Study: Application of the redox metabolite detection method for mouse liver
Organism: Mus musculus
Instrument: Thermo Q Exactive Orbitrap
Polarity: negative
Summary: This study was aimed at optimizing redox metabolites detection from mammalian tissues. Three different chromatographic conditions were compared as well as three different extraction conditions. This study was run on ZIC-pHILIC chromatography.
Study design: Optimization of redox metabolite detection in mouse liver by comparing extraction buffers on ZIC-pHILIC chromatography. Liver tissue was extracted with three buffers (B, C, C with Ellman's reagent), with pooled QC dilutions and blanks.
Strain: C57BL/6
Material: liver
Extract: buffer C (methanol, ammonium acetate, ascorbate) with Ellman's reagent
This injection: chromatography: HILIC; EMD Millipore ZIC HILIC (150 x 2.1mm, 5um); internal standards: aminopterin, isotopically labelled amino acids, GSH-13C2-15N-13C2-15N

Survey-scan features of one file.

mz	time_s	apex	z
177.041	344	8.5e4	-
248.021	344	4.9e4	-
394.757	344	2.7e4	-
165.997	345	1.5e5	-
364.967	345	4.4e4	-
275.996	347	1.6e5	-
367.991	347	8.4e4	-
335.017	347	2.4e4	-
362.994	348	3.2e5	-
531.944	348	3.1e5	1
394.944	348	3.0e5	-
193.008	348	2.1e5	-
120.999	348	1.9e5	-
394.931	348	1.6e5	-
187.042	348	1.5e5	-
277.944	348	9.7e4	-
461.983	348	9.3e4	-
395.008	348	8.3e4	-
398.957	348	8.1e4	-
242.981	348	6.4e4	-
394.923	348	6.3e4	-
257.996	348	6.3e4	-
261.996	348	6.2e4	-
257.967	348	6.1e4	-
86.000	348	6.1e4	-
309.985	348	5.6e4	-
481.973	348	5.5e4	-
154.963	348	5.2e4	-
394.878	348	4.4e4	-
292.965	348	4.1e4	-
147.020	348	4.0e4	-
242.024	348	3.9e4	-
277.996	348	3.8e4	-
395.061	348	3.8e4	-
182.989	348	3.7e4	-
154.943	348	3.3e4	-
168.984	348	3.2e4	-
274.980	348	2.7e4	-
151.051	348	2.6e4	-
428.933	349	1.2e5	-
398.968	349	8.4e4	-
321.985	349	6.1e4	-
308.991	349	5.2e4	-
276.017	349	4.3e4	-
262.988	349	3.6e4	-
379.007	349	3.1e4	-
598.082	349	2.5e4	-
395.000	350	1.3e5	-
222.982	350	7.2e4	-
662.126	350	5.1e4	-
663.119	350	3.3e4	-
422.996	350	3.2e4	-
185.969	350	3.1e4	-
338.958	350	3.1e4	-
180.989	350	2.9e4	-
172.024	350	2.6e4	-
233.030	351	8.0e4	-
116.035	351	6.4e4	-
244.985	351	4.1e4	-
207.139	351	3.2e4	-
378.988	351	3.1e4	-
304.978	351	3.0e4	-
291.008	351	3.0e4	-
217.083	353	2.6e5	-
196.073	353	1.0e5	-
408.090	353	6.6e4	-
122.025	353	5.8e4	-
365.037	353	5.5e4	-
707.013	353	3.0e4	-
142.015	354	5.7e4	-
169.087	354	5.7e4	-
203.541	354	4.2e4	-
173.082	354	3.6e4	-
557.137	354	3.5e4	-
685.031	354	3.3e4	-
141.019	354	2.6e4	-
244.974	354	2.4e4	-
215.838	356	5.9e4	-
318.932	356	5.6e4	-
269.078	356	4.4e4	-
119.035	356	3.9e4	-
389.820	356	3.7e4	-
535.154	356	2.9e4	-
290.059	356	2.8e4	-
199.134	356	2.6e4	-
146.046	356	2.5e4	-
180.034	356	2.4e4	-
126.905	357	2.8e5	-
387.821	357	6.9e4	-
204.087	357	4.3e4	-
351.056	357	4.0e4	-
205.987	357	3.7e4	-
302.052	357	3.4e4	-
108.004	357	3.0e4	-
131.071	357	2.9e4	-
283.256	357	2.7e4	-
166.023	357	2.6e4	-
265.163	357	2.4e4	-
422.997	358	2.5e4	-
289.056	359	2.4e5	-
137.105	359	1.6e5	-
260.987	359	6.4e4	-
329.048	359	5.5e4	-
320.063	359	4.7e4	-
283.069	359	4.4e4	-
268.070	359	4.3e4	-
96.970	359	3.6e4	-
157.051	359	3.5e4	-
257.970	359	3.4e4	-
203.020	360	4.1e4	-
154.015	360	3.1e4	-
211.134	360	2.4e4	-
394.931	362	4.1e4	-
88.040	362	3.9e4	-
96.009	362	3.1e4	-
169.098	362	2.9e4	-
441.090	362	2.7e4	-
99.009	363	1.4e5	-
196.011	363	3.5e4	-
201.113	363	3.0e4	-
141.056	363	2.7e4	-
85.030	365	2.3e5	-
116.072	365	1.8e5	-
178.072	365	9.6e4	-
189.004	365	5.1e4	-
149.097	365	4.4e4	-
199.991	365	3.3e4	-
348.088	365	2.6e4	-
148.044	366	9.4e4	-
115.004	366	5.2e4	-
364.053	366	4.9e4	-
163.025	366	4.3e4	-
137.024	366	4.0e4	-
372.971	366	3.6e4	-
151.077	366	3.0e4	-
163.113	366	2.7e4	-
273.025	366	2.6e4	-
145.014	368	1.2e5	-
102.020	368	7.2e4	-
154.058	368	5.5e4	-
74.991	368	4.5e4	-
187.061	368	3.6e4	-
143.035	368	3.2e4	-
130.015	368	3.2e4	-
207.012	368	2.9e4	-
173.540	368	2.8e4	-
313.165	368	2.6e4	-
111.045	368	2.6e4	-
160.062	368	2.6e4	-
194.991	369	6.9e4	-
213.982	369	3.9e4	-
379.100	369	3.3e4	-
485.205	369	2.8e4	-
111.009	371	3.2e5	-
520.964	371	3.8e4	-
391.034	371	3.2e4	-
126.020	371	3.1e4	-
159.066	371	2.6e4	-
228.993	372	7.4e4	-
203.083	372	2.7e5	-
347.026	372	2.3e5	1
144.030	372	4.4e4	-
183.103	372	3.9e4	-
209.030	372	3.2e4	-
107.050	372	3.1e4	-
317.019	372	2.8e4	-
131.071	372	2.8e4	-
142.999	374	2.7e5	-
226.996	374	2.1e5	-
112.988	374	2.0e5	-
175.025	374	5.0e4	-
209.054	374	3.4e4	-
199.098	374	3.1e4	-
116.935	374	3.0e4	-
191.039	374	3.0e4	-
88.988	374	2.9e4	-
100.040	375	2.4e4	-
275.013	377	1.4e5	-
365.994	377	4.6e4	-
180.989	377	3.1e4	-
418.943	377	2.8e4	-
426.937	378	3.2e5	1
260.993	378	1.6e5	1
362.993	378	1.4e5	-
520.963	378	7.6e4	-
276.988	378	6.9e4	-
586.993	378	5.8e4	-
309.174	378	5.4e4	-
457.175	378	5.3e4	-
422.996	378	4.4e4	-
531.943	378	4.3e4	-
321.985	378	4.3e4	-
503.195	378	3.8e4	-
277.943	378	3.5e4	-
261.980	378	2.9e4	-
99.009	378	2.2e5	-
119.035	378	8.3e4	-
146.046	378	7.0e4	-
517.211	378	4.9e4	1
379.007	378	3.6e4	-
353.037	378	3.4e4	-
86.000	378	3.2e4	-
199.134	378	2.7e4	-
531.226	378	2.5e4	-
189.041	380	9.5e4	-
236.005	380	8.3e4	-
396.970	380	7.1e4	-
137.036	380	6.2e4	-
113.061	380	3.7e4	-
117.056	380	3.4e4	-
142.015	381	6.3e4	-
103.999	381	5.4e4	-
164.955	381	3.5e4	-
93.001	381	3.0e4	-
226.018	381	2.8e4	-
162.961	383	4.7e4	-
124.004	383	2.4e4	-
161.009	384	1.5e5	-
415.009	384	1.2e5	1
124.992	384	1.1e5	-
222.982	384	9.7e4	-
193.008	384	6.6e4	-
120.999	384	4.2e4	-
305.212	384	3.6e4	-
311.296	384	2.7e4	-
276.932	384	2.3e4	-
586.993	386	4.8e4	-
427.941	386	4.1e4	-
428.933	386	3.5e4	-
100.986	386	2.4e5	-
246.062	386	3.0e4	-
183.103	386	2.8e4	-
166.023	386	2.6e4	-
76.970	387	2.8e5	-
169.123	387	3.6e4	-
91.040	387	3.4e4	-
232.925	387	2.4e4	-
105.936	389	6.2e4	-
94.978	389	4.8e4	-
154.015	389	4.1e4	-
194.940	389	4.0e4	-
131.035	389	3.8e4	-
249.171	389	3.7e4	-
198.986	389	3.6e4	-
140.035	389	3.4e4	-
142.051	389	3.2e4	-
153.092	389	3.1e4	-
220.936	389	3.1e4	-
107.934	389	3.1e4	-
213.143	389	2.8e4	-
242.177	389	2.7e4	-
123.045	389	2.4e4	-
133.066	389	2.4e4	-
111.009	390	2.0e5	-
136.040	390	6.0e4	-
258.945	390	2.5e4	-
531.943	392	6.4e4	-
494.891	392	2.8e4	-
155.046	392	1.3e5	-
140.978	392	7.2e4	-
204.913	392	4.6e4	-
422.996	392	4.5e4	-
152.981	392	3.9e4	-
379.007	392	3.2e4	-
130.023	393	1.9e5	1
109.041	393	3.4e4	-
213.982	393	3.2e4	-
169.098	393	3.0e4	-
262.153	393	2.8e4	-
331.000	395	4.2e4	-
153.992	395	3.7e4	-
219.969	395	2.9e4	-
144.975	395	2.9e4	-
432.921	395	2.5e4	-
235.134	395	2.5e4	-
812.923	396	2.5e5	1
254.698	396	9.0e4	3
125.061	396	3.0e4	-
372.958	396	2.7e4	-
110.991	398	2.9e5	-
148.994	398	2.9e5	-
362.993	398	2.7e5	1
276.988	398	2.7e5	-
275.980	398	2.2e5	-
275.013	398	2.2e5	-
321.985	398	2.1e5	-
303.975	398	1.7e5	-
273.976	398	1.6e5	-
193.008	398	1.6e5	-
391.033	398	1.6e5	-
196.979	398	1.3e5	-
98.743	398	1.3e5	-
531.944	398	1.3e5	-
228.013	398	1.2e5	-
398.956	398	1.0e5	-
261.980	398	1.0e5	-
277.944	398	9.4e4	-
120.999	398	9.1e4	-
277.996	398	9.1e4	-
222.982	398	7.3e4	-
594.980	398	7.2e4	-
107.991	398	6.9e4	-
661.122	398	5.7e4	-
124.994	398	5.1e4	-
298.943	398	4.9e4	-
277.145	398	4.9e4	-
150.002	398	4.5e4	-
417.572	398	4.3e4	2
92.022	398	4.3e4	-
417.951	398	4.0e4	-
197.155	398	3.6e4	-
160.062	398	3.2e4	-
283.256	398	2.7e4	-
287.923	398	2.4e4	-
294.994	399	1.6e5	-
75.009	399	1.8e5	-
163.061	399	1.4e5	-
405.029	399	4.7e4	-
293.997	399	4.6e4	-
422.997	399	4.6e4	-
390.037	399	2.7e4	-
166.015	399	2.4e4	-
199.098	401	3.1e4	-
318.966	401	2.9e4	-
125.024	401	2.7e4	-
383.047	402	1.5e5	-
259.130	402	3.1e4	-
396.970	402	1.2e5	-
193.024	402	5.4e4	-
179.989	402	4.8e4	-
170.028	402	4.8e4	-
321.985	402	3.4e4	-
387.018	402	3.2e4	-
157.051	402	3.1e4	-
114.020	402	2.7e4	-
153.092	402	2.7e4	-
93.019	402	2.4e4	-
372.971	404	7.0e4	-
252.994	404	5.8e4	-
117.056	404	3.0e4	-
127.040	404	2.9e4	-
239.140	405	4.3e4	-
192.023	405	2.8e5	-
242.028	405	2.1e5	1
422.997	405	5.5e4	-
243.062	405	4.5e4	-
152.981	405	4.3e4	-
220.147	405	4.1e4	-
137.024	405	3.2e4	-
379.007	405	3.1e4	-
221.182	405	2.9e4	-
115.004	407	1.5e5	-
213.001	407	1.1e5	-
198.954	407	5.8e4	-
149.995	407	2.9e4	-
355.001	407	2.3e4	-
333.019	408	3.2e5	-
289.029	408	1.2e5	-
159.103	408	3.5e4	-
325.042	408	3.5e4	-
169.098	408	3.3e4	-
199.991	408	2.5e4	-
152.023	410	4.6e4	-
334.022	410	4.3e4	-
335.016	410	2.6e4	-
151.076	410	2.4e4	-
201.113	410	2.4e4	-
102.056	412	6.4e4	-
187.098	412	5.2e4	-
75.045	412	2.4e4	-
258.921	413	6.4e4	-
394.944	413	4.6e4	-
269.212	413	3.7e4	-
94.993	413	3.3e4	-
276.932	413	3.2e4	-
277.943	413	2.9e4	-
336.899	413	2.6e4	-
141.056	413	2.5e4	-
213.143	413	2.5e4	-
199.134	413	2.4e4	-
246.930	413	2.4e4	-
74.025	415	2.3e4	-
156.943	416	7.0e4	-
123.009	416	2.9e4	-
236.005	418	6.5e4	-
74.991	418	4.6e4	-
173.057	418	4.3e4	-
145.123	418	4.0e4	-
219.969	418	3.0e4	-
185.965	418	2.8e4	-
298.944	418	2.4e4	-
107.934	419	3.2e4	-
226.018	420	2.8e4	-
121.030	421	3.3e5	-
182.010	421	5.4e4	-
254.034	421	3.7e4	-
379.007	421	3.4e4	-
232.925	421	2.7e4	-
136.974	421	2.5e4	-
180.989	421	2.4e4	-
